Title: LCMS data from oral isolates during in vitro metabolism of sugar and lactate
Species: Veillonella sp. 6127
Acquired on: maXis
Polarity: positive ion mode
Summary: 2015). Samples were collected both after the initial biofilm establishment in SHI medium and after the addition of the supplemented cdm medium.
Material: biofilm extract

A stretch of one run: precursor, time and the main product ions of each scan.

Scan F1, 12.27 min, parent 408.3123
250.177 : 1000; 221.176 : 888; 222.176 : 406; 266.173 : 334; 178.120 : 279; 362.297 : 276; 236.162 : 210; 406.283 : 206; 251.181 : 199; 164.106 : 190; 184.074 : 118; 206.152 : 113; 220.166 : 108; 136.074 : 106

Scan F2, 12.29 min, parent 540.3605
540.355 : 1000; 538.547 : 249; 538.580 : 238; 537.578 : 219; 274.170 : 211; 386.298 : 189; 207.118 : 181; 480.476 : 181; 354.912 : 153; 404.981 : 153; 408.300 : 153; 505.296 : 153; 538.409 : 153; 398.892 : 148

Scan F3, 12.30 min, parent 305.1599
305.157 : 1000; 165.090 : 117; 119.087 : 103; 136.114 : 103; 95.089 : 96; 187.105 : 86; 151.110 : 85; 303.232 : 83; 191.142 : 82; 211.171 : 79; 241.978 : 68; 284.018 : 68; 174.138 : 67; 289.250 : 65

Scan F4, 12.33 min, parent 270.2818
270.278 : 1000; 133.098 : 250; 215.177 : 241; 213.144 : 169; 201.175 : 155; 145.097 : 153; 187.157 : 153; 149.131 : 144; 129.086 : 140; 93.072 : 131; 119.081 : 115; 173.130 : 115; 123.117 : 106; 239.144 : 101

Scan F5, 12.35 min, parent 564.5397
243.192 : 1000; 423.379 : 273; 224.234 : 205; 172.113 : 172; 282.274 : 147; 424.381 : 142; 237.222 : 131; 562.509 : 122; 322.211 : 114; 302.303 : 113; 524.377 : 108; 169.161 : 106; 562.323 : 106; 310.083 : 104

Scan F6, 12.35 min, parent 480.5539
480.550 : 1000; 439.135 : 477; 478.335 : 323; 172.115 : 292; 441.129 : 283; 242.272 : 238; 398.991 : 168; 245.040 : 166; 116.055 : 159; 313.210 : 150; 177.165 : 147; 150.126 : 138; 187.148 : 138; 387.218 : 135

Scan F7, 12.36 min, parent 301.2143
301.210 : 1000; 258.250 : 689; 240.237 : 245; 257.244 : 154; 178.166 : 109; 131.111 : 104; 109.101 : 96; 283.267 : 96; 126.134 : 93; 241.240 : 92; 299.132 : 87; 257.187 : 85; 276.261 : 84; 165.169 : 82

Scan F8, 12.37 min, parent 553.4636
301.209 : 1000; 553.456 : 944; 264.269 : 380; 518.489 : 190; 295.195 : 184; 331.212 : 163; 536.501 : 153; 415.838 : 151; 313.198 : 145; 511.393 : 145; 407.291 : 140; 550.622 : 140; 551.621 : 138; 413.346 : 134

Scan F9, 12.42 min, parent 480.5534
480.549 : 1000; 439.129 : 595; 441.129 : 409; 242.278 : 186; 116.053 : 165; 130.071 : 154; 172.123 : 152; 442.832 : 138; 216.921 : 134; 190.925 : 124; 167.078 : 120; 169.002 : 118; 326.241 : 118; 135.000 : 115

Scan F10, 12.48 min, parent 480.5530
480.548 : 1000; 439.131 : 839; 424.145 : 325; 441.125 : 264; 440.137 : 240; 477.328 : 176; 172.118 : 174; 443.130 : 160; 207.087 : 149; 442.142 : 138; 263.126 : 136; 325.289 : 134; 466.329 : 121; 478.431 : 119

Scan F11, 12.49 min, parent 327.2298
327.225 : 1000; 267.255 : 144; 265.252 : 128; 285.260 : 120; 284.297 : 115; 311.291 : 112; 158.126 : 99; 143.112 : 94; 286.314 : 94; 282.076 : 83; 214.190 : 79; 107.087 : 76; 206.200 : 76; 168.141 : 74

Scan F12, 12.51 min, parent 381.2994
381.294 : 1000; 340.174 : 305; 339.181 : 291; 359.190 : 291; 185.009 : 284; 357.195 : 284; 189.002 : 230; 200.087 : 185; 215.096 : 171; 227.077 : 164; 153.989 : 160; 343.236 : 160; 163.990 : 155; 200.993 : 150

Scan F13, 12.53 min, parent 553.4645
553.459 : 1000; 536.507 : 113; 411.387 : 80; 550.635 : 75; 283.264 : 69; 551.636 : 66; 518.488 : 64; 513.399 : 62; 187.075 : 59; 274.121 : 59; 174.138 : 57; 551.317 : 57; 299.198 : 56; 471.250 : 56

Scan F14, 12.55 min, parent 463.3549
461.363 : 1000; 321.218 : 867; 336.169 : 831; 424.306 : 819; 461.310 : 795; 149.133 : 771; 165.925 : 771; 142.940 : 699; 153.128 : 699; 99.935 : 662; 126.985 : 638; 286.323 : 626; 327.220 : 614; 133.082 : 602

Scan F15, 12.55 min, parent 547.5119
173.080 : 1000; 174.081 : 166; 544.427 : 157; 545.366 : 130; 175.085 : 113; 338.178 : 111; 229.202 : 101; 507.342 : 98; 172.114 : 95; 463.189 : 93; 161.100 : 91; 508.383 : 88; 284.169 : 86; 417.349 : 83

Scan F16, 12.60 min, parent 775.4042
399.192 : 1000; 172.115 : 742; 400.195 : 278; 116.053 : 245; 184.076 : 221; 401.191 : 204; 174.109 : 106; 402.186 : 106; 773.589 : 78; 494.559 : 76; 773.623 : 76; 170.088 : 75; 581.384 : 67; 361.083 : 62

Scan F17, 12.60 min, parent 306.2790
306.276 : 1000; 236.129 : 68; 187.032 : 66; 192.968 : 56; 204.099 : 56; 295.020 : 37

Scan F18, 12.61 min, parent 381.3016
381.296 : 1000; 379.274 : 61; 232.134 : 53; 109.103 : 50; 358.999 : 50; 361.187 : 44; 130.999 : 42; 174.990 : 42; 179.179 : 40; 148.022 : 40; 342.179 : 40; 167.037 : 39; 321.246 : 39; 239.234 : 38

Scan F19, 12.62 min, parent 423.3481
423.345 : 1000; 184.069 : 304; 405.348 : 129; 127.057 : 117; 135.076 : 94; 145.099 : 89; 367.236 : 87; 233.190 : 84; 344.263 : 77; 152.071 : 71; 224.887 : 71; 359.369 : 70; 226.957 : 69; 339.220 : 67

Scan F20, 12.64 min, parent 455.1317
415.190 : 1000; 416.191 : 407; 455.128 : 333; 172.114 : 256; 452.511 : 238; 352.103 : 236; 285.025 : 171; 52.047 : 162; 435.299 : 162; 108.920 : 157; 417.188 : 153; 440.311 : 146; 415.007 : 137; 173.115 : 133

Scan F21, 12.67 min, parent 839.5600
447.355 : 1000; 415.187 : 840; 448.358 : 354; 172.115 : 328; 416.190 : 185; 417.186 : 147; 836.668 : 122; 835.668 : 80; 184.074 : 68; 449.362 : 64; 652.599 : 62; 837.679 : 57; 654.616 : 48; 116.053 : 47

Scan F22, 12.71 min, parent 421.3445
254.244 : 1000; 184.071 : 387; 382.072 : 387; 400.090 : 365; 401.092 : 329; 182.071 : 311; 309.267 : 306; 306.219 : 302; 172.116 : 288; 273.140 : 288; 369.382 : 284; 282.280 : 257; 399.286 : 257; 352.225 : 243

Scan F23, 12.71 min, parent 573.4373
571.479 : 1000; 558.489 : 538; 174.078 : 529; 270.292 : 529; 451.366 : 529; 570.499 : 521; 570.434 : 513; 514.788 : 487; 270.269 : 462; 310.883 : 462; 435.309 : 462; 443.218 : 453; 467.391 : 453; 304.147 : 437

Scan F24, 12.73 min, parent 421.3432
421.340 : 1000; 184.073 : 200; 376.809 : 86; 398.801 : 86; 254.247 : 80; 322.928 : 80; 153.123 : 73; 204.091 : 72; 236.046 : 72; 262.255 : 72; 255.251 : 71; 217.079 : 68; 282.273 : 68; 311.316 : 67

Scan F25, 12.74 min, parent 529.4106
529.407 : 1000; 527.445 : 135; 526.445 : 116; 372.360 : 113; 105.081 : 106; 487.104 : 104; 526.335 : 101; 147.086 : 93; 149.060 : 93; 463.179 : 90; 485.384 : 90; 315.249 : 88; 491.227 : 86; 527.820 : 86

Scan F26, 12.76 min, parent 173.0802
173.080 : 1000; 160.109 : 135; 135.103 : 119; 146.081 : 100; 137.960 : 97; 103.077 : 75

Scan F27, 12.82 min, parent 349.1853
349.181 : 1000; 264.267 : 350; 184.073 : 318; 124.997 : 164; 239.235 : 87; 93.072 : 79; 96.003 : 77; 343.286 : 76; 347.326 : 76; 265.277 : 69; 309.218 : 68; 158.965 : 64; 266.280 : 52; 256.272 : 51

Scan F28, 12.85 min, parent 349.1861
349.184 : 1000; 264.267 : 576; 184.074 : 442; 265.265 : 147; 218.098 : 124; 343.285 : 102; 195.993 : 100; 286.926 : 93; 335.289 : 93; 124.998 : 90; 158.995 : 87; 301.218 : 87; 256.265 : 80; 309.203 : 80

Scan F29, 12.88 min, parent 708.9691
705.581 : 1000; 184.073 : 929; 185.076 : 700; 708.960 : 415; 706.580 : 373; 378.337 : 294; 186.077 : 256; 356.350 : 212; 226.953 : 194; 356.289 : 186; 595.339 : 170; 267.160 : 168; 640.136 : 168; 683.693 : 166

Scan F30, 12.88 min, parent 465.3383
465.333 : 1000; 463.349 : 283; 163.145 : 173; 463.312 : 155; 262.916 : 153; 311.294 : 153; 132.991 : 132; 327.227 : 130; 378.770 : 126; 183.184 : 121; 326.266 : 116; 375.315 : 116; 378.360 : 116; 461.426 : 116

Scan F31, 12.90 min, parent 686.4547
686.448 : 1000; 240.260 : 60; 216.927 : 57; 684.503 : 56; 151.127 : 54; 184.075 : 54; 433.257 : 52; 550.793 : 51; 270.973 : 50; 344.990 : 49; 525.212 : 48; 378.298 : 47; 684.869 : 46; 217.118 : 45

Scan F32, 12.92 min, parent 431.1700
431.164 : 1000; 227.077 : 883; 172.115 : 354; 116.053 : 156; 229.071 : 115; 228.081 : 113; 226.950 : 93; 173.117 : 81; 245.088 : 81; 204.091 : 58; 166.084 : 45; 120.081 : 37; 227.953 : 31; 246.090 : 28

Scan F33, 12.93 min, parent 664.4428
664.435 : 1000; 662.453 : 85; 661.978 : 64; 661.481 : 62; 521.474 : 61; 236.065 : 59; 662.389 : 59; 636.436 : 58; 661.593 : 56; 379.320 : 55; 311.287 : 52; 121.098 : 51; 215.143 : 50; 304.953 : 49

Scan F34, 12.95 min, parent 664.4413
664.442 : 1000; 184.074 : 168; 662.559 : 131; 661.466 : 104; 217.106 : 99; 661.974 : 89; 449.349 : 77; 394.897 : 76; 660.582 : 76; 661.544 : 73; 540.919 : 72; 661.605 : 70; 662.432 : 70; 621.510 : 69

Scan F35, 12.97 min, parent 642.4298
642.432 : 1000; 471.109 : 105; 351.736 : 64; 640.643 : 57; 473.107 : 52; 638.881 : 52; 200.954 : 47; 310.231 : 47; 283.279 : 46; 431.164 : 44; 640.596 : 44; 219.054 : 41; 599.486 : 40; 217.099 : 38

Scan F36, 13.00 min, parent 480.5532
480.549 : 1000; 478.441 : 128; 279.162 : 126; 271.324 : 117; 440.320 : 107; 226.960 : 102; 282.284 : 96; 172.116 : 95; 170.024 : 92; 478.342 : 90; 116.055 : 89; 217.109 : 87; 128.066 : 85; 441.155 : 83

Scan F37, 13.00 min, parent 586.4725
586.466 : 1000; 284.295 : 564; 285.302 : 210; 584.926 : 133; 136.111 : 119; 150.129 : 117; 232.137 : 117; 584.800 : 112; 584.864 : 107; 340.084 : 105; 179.132 : 103; 311.838 : 103; 428.857 : 103; 584.621 : 103

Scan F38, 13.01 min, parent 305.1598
305.158 : 1000; 303.277 : 54; 303.145 : 49; 287.274 : 46; 293.947 : 44; 167.987 : 41; 184.882 : 34; 289.193 : 34; 303.197 : 31; 294.695 : 28

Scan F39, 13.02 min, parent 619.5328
619.525 : 1000; 540.009 : 472; 558.022 : 239; 413.977 : 226; 150.127 : 188; 289.945 : 180; 455.989 : 168; 354.013 : 144; 477.987 : 144; 415.979 : 131; 457.976 : 120; 520.017 : 111; 372.960 : 110; 495.998 : 109

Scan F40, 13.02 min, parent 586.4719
284.293 : 1000; 586.465 : 811; 285.296 : 157; 584.866 : 107; 135.001 : 82; 197.011 : 80; 105.069 : 75; 173.086 : 75; 313.330 : 72; 102.093 : 68; 150.127 : 67; 235.139 : 67; 257.188 : 67; 286.300 : 65

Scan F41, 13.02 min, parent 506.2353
504.439 : 1000; 150.124 : 180; 339.343 : 156; 324.292 : 147; 135.000 : 140; 447.165 : 137; 254.879 : 135; 158.970 : 133; 294.924 : 133; 350.259 : 133; 268.300 : 130; 284.337 : 130; 301.094 : 130; 166.988 : 126

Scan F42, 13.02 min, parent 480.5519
480.550 : 1000; 478.433 : 392; 226.216 : 187; 429.306 : 154; 244.233 : 151; 439.129 : 137; 283.261 : 120; 420.225 : 120; 463.313 : 116; 215.187 : 114; 242.297 : 112; 196.144 : 108; 478.280 : 108; 325.210 : 102

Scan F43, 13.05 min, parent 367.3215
367.318 : 1000; 365.142 : 407; 329.242 : 182; 322.262 : 154; 230.197 : 130; 169.987 : 113; 365.278 : 109; 137.131 : 99; 162.135 : 99; 349.299 : 99; 325.217 : 69; 364.168 : 67; 365.324 : 67; 149.130 : 59

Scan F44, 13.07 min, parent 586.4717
284.294 : 1000; 586.467 : 573; 285.294 : 370; 554.376 : 150; 554.871 : 125; 150.130 : 122; 584.599 : 99; 584.377 : 89; 511.921 : 83; 120.080 : 81; 299.132 : 81; 555.371 : 81; 301.136 : 78; 552.453 : 78

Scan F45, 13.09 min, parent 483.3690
483.364 : 1000; 481.551 : 560; 480.542 : 480; 244.226 : 252; 226.217 : 167; 172.116 : 158; 150.126 : 153; 186.129 : 153; 480.456 : 153; 142.068 : 146; 437.384 : 144; 350.297 : 139; 480.354 : 139; 422.349 : 134

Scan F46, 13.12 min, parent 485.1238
485.121 : 1000; 483.366 : 605; 150.128 : 448; 172.115 : 217; 445.346 : 200; 482.565 : 183; 288.027 : 174; 482.381 : 171; 116.055 : 169; 283.287 : 169; 483.587 : 164; 226.211 : 152; 483.552 : 148; 445.284 : 143

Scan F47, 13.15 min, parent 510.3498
510.344 : 1000; 508.578 : 502; 508.485 : 97; 508.320 : 59; 472.366 : 56; 298.716 : 47; 508.368 : 45; 172.110 : 43; 465.408 : 42; 395.300 : 41; 471.370 : 41; 226.957 : 40; 287.240 : 40; 315.006 : 40

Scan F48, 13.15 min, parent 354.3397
354.338 : 1000; 352.356 : 119; 265.269 : 106; 352.203 : 94; 184.072 : 86; 313.245 : 71; 313.299 : 68; 96.080 : 63; 331.307 : 63; 264.267 : 61; 226.948 : 59; 333.038 : 57; 232.932 : 56; 311.290 : 55

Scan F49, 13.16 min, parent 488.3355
488.333 : 1000; 486.408 : 85; 473.314 : 67; 238.930 : 65; 486.120 : 65; 286.947 : 63; 226.951 : 59; 486.211 : 53; 130.988 : 51; 134.088 : 51; 184.069 : 51; 158.961 : 50; 179.110 : 50; 354.339 : 50

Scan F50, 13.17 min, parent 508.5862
508.583 : 1000; 506.475 : 212; 471.095 : 133; 506.573 : 116; 149.133 : 105; 490.333 : 104; 256.298 : 100; 256.145 : 97; 464.386 : 97; 491.417 : 90; 268.297 : 87; 177.129 : 85; 244.985 : 82; 271.321 : 82

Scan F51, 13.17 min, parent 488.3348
488.330 : 1000; 216.931 : 167; 447.324 : 110; 253.150 : 106; 352.902 : 106; 486.507 : 102; 431.360 : 100; 486.271 : 97; 380.275 : 93; 446.325 : 93; 432.350 : 90; 135.076 : 86; 320.234 : 86; 158.970 : 84

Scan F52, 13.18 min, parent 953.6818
953.680 : 1000; 336.934 : 241; 495.575 : 156; 135.002 : 134; 853.729 : 126; 158.968 : 124; 889.486 : 122; 460.862 : 118; 900.745 : 118; 186.013 : 116; 780.553 : 116; 950.346 : 116; 774.543 : 114; 950.628 : 114

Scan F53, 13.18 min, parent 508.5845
508.583 : 1000; 506.479 : 164; 505.471 : 126; 409.302 : 110; 200.953 : 99; 487.740 : 92; 150.126 : 91; 207.119 : 91; 504.339 : 89; 205.070 : 86; 222.904 : 86; 371.171 : 82; 506.384 : 82; 312.071 : 81

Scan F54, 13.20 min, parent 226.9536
225.145 : 1000; 116.971 : 923; 210.132 : 770; 203.969 : 739; 158.964 : 723; 167.140 : 631; 208.171 : 554; 92.980 : 539; 225.072 : 416; 184.204 : 400; 185.102 : 385

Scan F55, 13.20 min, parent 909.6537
909.646 : 1000; 217.102 : 127; 430.908 : 95; 226.948 : 83; 265.962 : 68; 234.920 : 66; 158.959 : 62; 268.953 : 62; 454.302 : 61; 467.547 : 61; 333.209 : 59; 379.263 : 59; 305.969 : 56; 613.472 : 56

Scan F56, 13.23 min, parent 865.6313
865.624 : 1000; 494.562 : 75; 226.954 : 66; 393.297 : 49; 495.565 : 48; 725.550 : 46; 315.002 : 44; 394.295 : 43; 310.880 : 42; 361.212 : 42; 681.624 : 42; 696.361 : 42; 184.080 : 41; 492.410 : 41

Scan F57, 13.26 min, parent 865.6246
495.299 : 1000; 393.297 : 696; 496.302 : 390; 394.299 : 181; 494.565 : 77; 497.305 : 72; 184.072 : 48; 513.316 : 43; 495.571 : 43; 413.260 : 39; 395.303 : 38; 226.954 : 36; 499.436 : 36; 309.219 : 31

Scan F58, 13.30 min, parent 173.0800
173.078 : 1000; 159.101 : 126; 135.106 : 123; 132.084 : 89; 133.078 : 77; 160.097 : 66; 145.076 : 62; 158.093 : 61

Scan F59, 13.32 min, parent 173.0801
173.077 : 1000; 115.076 : 65; 135.108 : 50; 131.079 : 48; 145.075 : 48; 158.098 : 42

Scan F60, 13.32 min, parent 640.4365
640.430 : 1000; 597.396 : 141; 164.010 : 137; 120.965 : 119; 150.128 : 91; 599.477 : 86; 121.103 : 85; 638.560 : 77; 373.170 : 68; 158.964 : 66; 278.292 : 57; 149.135 : 56; 200.958 : 56; 352.898 : 54

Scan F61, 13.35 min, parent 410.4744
410.468 : 1000; 264.270 : 215; 184.073 : 198; 156.170 : 160; 185.164 : 136; 398.845 : 136; 282.230 : 128; 344.865 : 128; 224.242 : 121; 130.067 : 115; 240.174 : 109; 138.132 : 104; 328.773 : 104; 250.170 : 100

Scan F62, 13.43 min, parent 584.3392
584.336 : 1000; 282.279 : 354; 172.112 : 163; 582.405 : 162; 156.138 : 128; 189.136 : 126; 456.180 : 125; 455.178 : 121; 284.291 : 115; 582.501 : 110; 539.527 : 109; 538.518 : 106; 581.583 : 103; 226.954 : 94

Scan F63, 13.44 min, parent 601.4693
601.462 : 1000; 150.126 : 301; 599.532 : 268; 599.483 : 263; 599.392 : 212; 216.933 : 162; 226.944 : 156; 200.948 : 139; 418.249 : 135; 321.218 : 125; 173.081 : 122; 598.537 : 122; 270.982 : 120; 164.051 : 116

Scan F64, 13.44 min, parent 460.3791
460.376 : 1000; 418.404 : 152; 445.240 : 72; 418.325 : 69; 124.077 : 66; 437.301 : 64; 431.362 : 61; 132.991 : 60; 164.919 : 60; 334.052 : 53; 393.304 : 52; 458.451 : 52; 253.968 : 51; 322.860 : 51

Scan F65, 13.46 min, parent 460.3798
418.398 : 1000; 419.400 : 791; 458.357 : 782; 458.385 : 673; 158.966 : 609; 418.977 : 564; 265.190 : 546; 457.311 : 500; 416.313 : 491; 418.337 : 491; 456.769 : 473; 457.463 : 473; 184.896 : 464; 200.857 : 446

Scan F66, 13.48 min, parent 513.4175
513.412 : 1000; 475.335 : 238; 510.318 : 203; 283.264 : 192; 510.583 : 105; 268.303 : 87; 344.322 : 87; 511.549 : 87; 511.511 : 85; 284.296 : 81; 306.911 : 81; 256.264 : 80; 107.965 : 79; 163.153 : 79

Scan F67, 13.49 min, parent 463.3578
463.354 : 1000; 461.334 : 662; 242.286 : 180; 226.949 : 104; 172.116 : 82; 147.122 : 80; 214.253 : 73; 419.230 : 73; 270.981 : 72; 260.955 : 70; 139.107 : 68; 448.420 : 68; 135.006 : 67; 417.313 : 66

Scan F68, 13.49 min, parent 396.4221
396.419 : 1000; 340.356 : 176; 385.340 : 122; 337.323 : 121; 184.077 : 111; 97.095 : 109; 212.192 : 109; 130.162 : 104; 367.221 : 104; 185.169 : 102; 184.174 : 100; 284.300 : 100; 394.290 : 98; 352.972 : 95

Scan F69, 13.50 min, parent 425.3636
425.359 : 1000; 423.286 : 103; 116.049 : 98; 252.881 : 72; 149.126 : 70; 228.952 : 66; 236.059 : 66; 193.175 : 65; 382.140 : 65; 164.993 : 63; 401.301 : 63; 243.209 : 60; 406.348 : 58; 422.341 : 55

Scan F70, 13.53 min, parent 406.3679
406.366 : 1000; 184.073 : 214; 228.919 : 101; 200.950 : 88; 136.114 : 86; 335.319 : 84; 177.086 : 81; 398.837 : 81; 149.133 : 79; 404.245 : 79; 403.329 : 77; 200.015 : 72; 109.103 : 70; 359.176 : 68

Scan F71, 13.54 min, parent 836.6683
836.661 : 1000; 226.951 : 461; 173.075 : 447; 184.072 : 250; 494.570 : 249; 654.611 : 176; 150.124 : 153; 655.617 : 148; 484.327 : 135; 652.590 : 129; 563.524 : 120; 135.000 : 112; 582.465 : 107; 359.033 : 104

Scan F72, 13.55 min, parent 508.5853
508.580 : 1000; 441.296 : 99; 442.300 : 78; 150.126 : 71; 464.356 : 64; 449.803 : 55; 505.523 : 49; 471.099 : 48; 243.212 : 45; 255.241 : 45; 257.309 : 44; 505.458 : 41; 424.470 : 41; 477.783 : 41

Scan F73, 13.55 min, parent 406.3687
135.000 : 1000; 264.269 : 927; 184.071 : 848; 270.983 : 762; 319.043 : 445; 314.247 : 427; 229.910 : 403; 273.252 : 390; 152.020 : 329; 173.139 : 329; 398.324 : 323; 183.111 : 317; 380.942 : 317; 250.182 : 305

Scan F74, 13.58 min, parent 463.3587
463.353 : 1000; 461.336 : 168; 226.949 : 49; 242.282 : 45; 460.384 : 43; 296.292 : 41; 460.473 : 41; 169.080 : 40; 116.053 : 34; 214.263 : 33; 172.163 : 32; 149.024 : 31; 125.070 : 31; 326.881 : 31

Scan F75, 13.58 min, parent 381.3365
381.333 : 1000; 315.002 : 128; 379.184 : 127; 332.816 : 109; 158.962 : 99; 226.947 : 94; 171.983 : 92; 187.149 : 90; 268.121 : 83; 229.147 : 82; 379.433 : 82; 171.011 : 80; 295.156 : 78; 175.952 : 75

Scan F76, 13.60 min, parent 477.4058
477.403 : 1000; 475.318 : 456; 475.398 : 235; 216.918 : 224; 270.976 : 221; 226.951 : 154; 336.994 : 136; 417.280 : 132; 431.903 : 128; 474.435 : 125; 475.230 : 123; 167.989 : 121; 439.128 : 121; 271.985 : 114

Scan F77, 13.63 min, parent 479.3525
441.297 : 1000; 442.302 : 174; 477.400 : 92; 479.352 : 92; 440.290 : 64; 437.351 : 54; 448.332 : 48; 477.336 : 47; 167.998 : 43; 253.179 : 43; 433.340 : 43; 437.301 : 42; 439.130 : 42; 158.963 : 41

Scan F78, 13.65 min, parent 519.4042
519.396 : 1000; 270.315 : 647; 477.338 : 556; 517.450 : 345; 478.335 : 341; 479.342 : 302; 172.119 : 250; 498.412 : 238; 517.515 : 238; 200.967 : 222; 158.963 : 218; 270.270 : 218; 516.454 : 214; 243.942 : 210

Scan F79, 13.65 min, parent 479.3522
441.297 : 1000; 442.295 : 174; 479.346 : 154; 476.412 : 146; 477.336 : 130; 477.327 : 93; 435.335 : 82; 477.400 : 77; 199.143 : 73; 439.304 : 67; 179.995 : 64; 256.228 : 63; 256.272 : 58; 217.109 : 56

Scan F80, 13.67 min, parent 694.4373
424.139 : 1000; 425.140 : 457; 694.431 : 452; 150.131 : 227; 217.109 : 202; 352.905 : 196; 426.134 : 182; 311.299 : 169; 136.119 : 149; 691.491 : 140; 441.284 : 134; 427.125 : 132; 176.071 : 130; 474.940 : 128

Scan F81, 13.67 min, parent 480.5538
441.297 : 1000; 442.301 : 228; 480.549 : 109; 443.297 : 47; 216.924 : 47; 478.446 : 44; 315.156 : 43; 441.234 : 31; 477.402 : 31; 478.539 : 29; 116.049 : 27; 189.021 : 25; 404.437 : 25; 441.135 : 25

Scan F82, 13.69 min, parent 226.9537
158.964 : 1000; 211.128 : 835; 210.117 : 823; 128.136 : 741; 137.140 : 682; 184.207 : 647; 225.054 : 647; 185.214 : 623; 121.105 : 588; 114.950 : 541; 198.116 : 541; 212.271 : 529; 100.956 : 517; 225.139 : 506

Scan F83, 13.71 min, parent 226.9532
184.210 : 1000; 167.179 : 573; 158.959 : 470; 166.164 : 470; 225.195 : 436; 198.108 : 427; 116.969 : 376; 211.116 : 376; 197.104 : 359; 161.022 : 308; 225.129 : 273; 143.951 : 214

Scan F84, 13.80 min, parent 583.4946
583.491 : 1000; 150.130 : 448; 388.979 : 205; 581.418 : 187; 543.333 : 174; 541.454 : 171; 543.235 : 168; 115.061 : 153; 277.218 : 153; 284.300 : 148; 136.112 : 145; 164.016 : 145; 234.161 : 145; 324.125 : 145

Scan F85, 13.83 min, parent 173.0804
173.079 : 1000; 159.091 : 84; 133.071 : 53; 160.102 : 52; 135.104 : 45

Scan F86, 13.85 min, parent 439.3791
439.375 : 1000; 437.226 : 153; 437.363 : 93; 398.357 : 79; 150.126 : 52; 173.071 : 49; 257.223 : 47; 372.956 : 47; 398.384 : 47; 280.968 : 44; 160.107 : 43; 376.234 : 41; 214.251 : 40; 353.358 : 39

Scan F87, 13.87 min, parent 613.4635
150.129 : 1000; 613.462 : 927; 136.111 : 854; 173.077 : 678; 282.279 : 490; 611.443 : 425; 611.658 : 356; 310.309 : 337; 610.528 : 299; 610.630 : 283; 343.219 : 272; 611.377 : 241; 203.145 : 234; 150.168 : 218

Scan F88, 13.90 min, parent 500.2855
500.283 : 1000; 461.336 : 452; 226.952 : 330; 310.310 : 203; 462.339 : 122; 497.571 : 116; 158.964 : 106; 496.574 : 105; 459.324 : 103; 498.403 : 94; 498.490 : 88; 466.322 : 82; 205.088 : 80; 150.134 : 79

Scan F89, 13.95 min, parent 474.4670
310.311 : 1000; 474.464 : 570; 172.116 : 203; 472.366 : 196; 270.978 : 166; 200.954 : 164; 135.003 : 163; 472.403 : 156; 433.337 : 145; 287.052 : 136; 472.440 : 116; 235.173 : 106; 472.329 : 103; 260.897 : 101

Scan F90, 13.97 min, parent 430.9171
226.953 : 1000; 158.962 : 293; 150.124 : 154; 228.952 : 151; 242.248 : 149; 385.356 : 149; 428.351 : 142; 227.953 : 135; 294.941 : 135; 428.300 : 127; 172.116 : 125; 362.928 : 123; 226.987 : 120; 257.070 : 115

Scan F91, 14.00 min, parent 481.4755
481.469 : 1000; 240.229 : 614; 242.248 : 324; 441.304 : 193; 478.427 : 191; 443.334 : 186; 479.490 : 184; 261.128 : 159; 422.247 : 159; 270.224 : 145; 230.243 : 142; 149.128 : 140; 479.219 : 140; 167.176 : 138
